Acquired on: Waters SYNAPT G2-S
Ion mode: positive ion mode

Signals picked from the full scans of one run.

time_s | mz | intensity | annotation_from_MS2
16 | 316.248 | 4.7e5 | CAR 10:0, C17H33NO4 [M+H]+
16 | 372.311 | 4.6e5 |
16 | 288.217 | 4.4e5 |
16 | 344.280 | 4.2e5 |
16 | 260.186 | 3.7e5 |
16 | 400.342 | 2.4e5 |
16 | 85.028 | 3.4e4 |
16 | 201.112 | 1.3e4 |
16 | 229.143 | 1.0e4 |
16 | 414.357 | 6.6e3 |
16 | 394.292 | 4.3e3 |
16 | 279.157 | 2.5e3 |
16 | 335.219 | 1.9e3 |
16 | 223.093 | 1.9e3 |
18 | 218.138 | 8.0e4 |
18 | 204.123 | 6.2e4 |
18 | 162.112 | 2.8e4 |
18 | 159.065 | 6.7e3 |
18 | 144.101 | 4.6e3 |
18 | 145.049 | 3.7e3 |
18 | 338.230 | 2.9e3 |
18 | 60.080 | 1.9e3 |
18 | 103.038 | 1.3e3 |
18 | 410.267 | 8.6e2 |
18 | 102.090 | 3.2e2 |
20 | 501.278 | 2.4e2 |
22 | 441.297 | 7.3e2 |
22 | 1131.324 | 7.2e2 |
22 | 539.157 | 2.5e2 |
22 | 528.510 | 2.1e2 |
22 | 91.053 | 1.7e2 |
24 | 753.236 | 1.7e2 |
26 | 431.086 | 3.3e2 |
26 | 715.159 | 2.5e2 |
26 | 357.071 | 2.5e2 |
26 | 286.308 | 2.2e2 |
26 | 110.071 | 1.8e2 |
29 | 151.097 | 3.4e2 |
29 | 504.109 | 3.2e2 |
29 | 98.919 | 1.5e2 |
31 | 282.055 | 4.2e2 |
31 | 927.188 | 3.5e2 |
31 | 515.234 | 3.2e2 |
31 | 422.472 | 2.8e2 |
31 | 440.209 | 2.3e2 |
31 | 837.237 | 2.2e2 |
31 | 333.025 | 2.0e2 |
31 | 332.879 | 1.9e2 |
31 | 253.143 | 1.7e2 |
31 | 700.210 | 1.6e2 |
33 | 707.133 | 3.3e2 |
33 | 342.018 | 3.0e2 |
33 | 200.972 | 3.0e2 |
33 | 217.104 | 2.8e2 |
33 | 186.993 | 2.6e2 |
33 | 530.530 | 2.2e2 |
33 | 228.268 | 1.8e2 |
33 | 1001.207 | 1.4e2 |
35 | 281.101 | 2.8e2 |
35 | 1077.227 | 2.1e2 |
35 | 273.164 | 2.1e2 |
35 | 441.217 | 1.6e2 |
37 | 1055.298 | 1.4e3 |
37 | 984.275 | 6.1e2 |
37 | 259.938 | 4.1e2 |
37 | 327.379 | 3.4e2 |
37 | 327.078 | 2.7e2 |
37 | 125.082 | 2.3e2 |
37 | 773.237 | 2.0e2 |
37 | 335.125 | 1.8e2 |
37 | 409.186 | 1.6e2 |
39 | 751.243 | 6.3e2 |
39 | 516.541 | 6.2e2 |
39 | 179.034 | 3.9e2 |
39 | 159.007 | 2.9e2 |
39 | 225.008 | 2.1e2 |
42 | 779.148 | 3.6e2 |
42 | 705.126 | 2.6e2 |
42 | 544.906 | 2.0e2 |
44 | 165.965 | 3.5e2 |
44 | 365.106 | 3.4e2 |
44 | 358.964 | 2.9e2 |
44 | 929.189 | 2.4e2 |
46 | 373.318 | 3.3e2 |
46 | 846.260 | 2.6e2 |
46 | 170.128 | 2.6e2 |
46 | 332.951 | 2.3e2 |
46 | 232.919 | 2.3e2 |
46 | 286.309 | 2.3e2 |
46 | 144.981 | 1.7e2 |
46 | 226.972 | 1.5e2 |
48 | 140.001 | 1.8e3 |
48 | 214.953 | 1.8e2 |
50 | 539.164 | 4.0e2 |
50 | 207.032 | 3.1e2 |
50 | 780.154 | 2.9e2 |
50 | 166.085 | 2.6e2 |
50 | 83.998 | 2.5e2 |
50 | 429.239 | 2.2e2 |
53 | 344.281 | 8.9e2 |
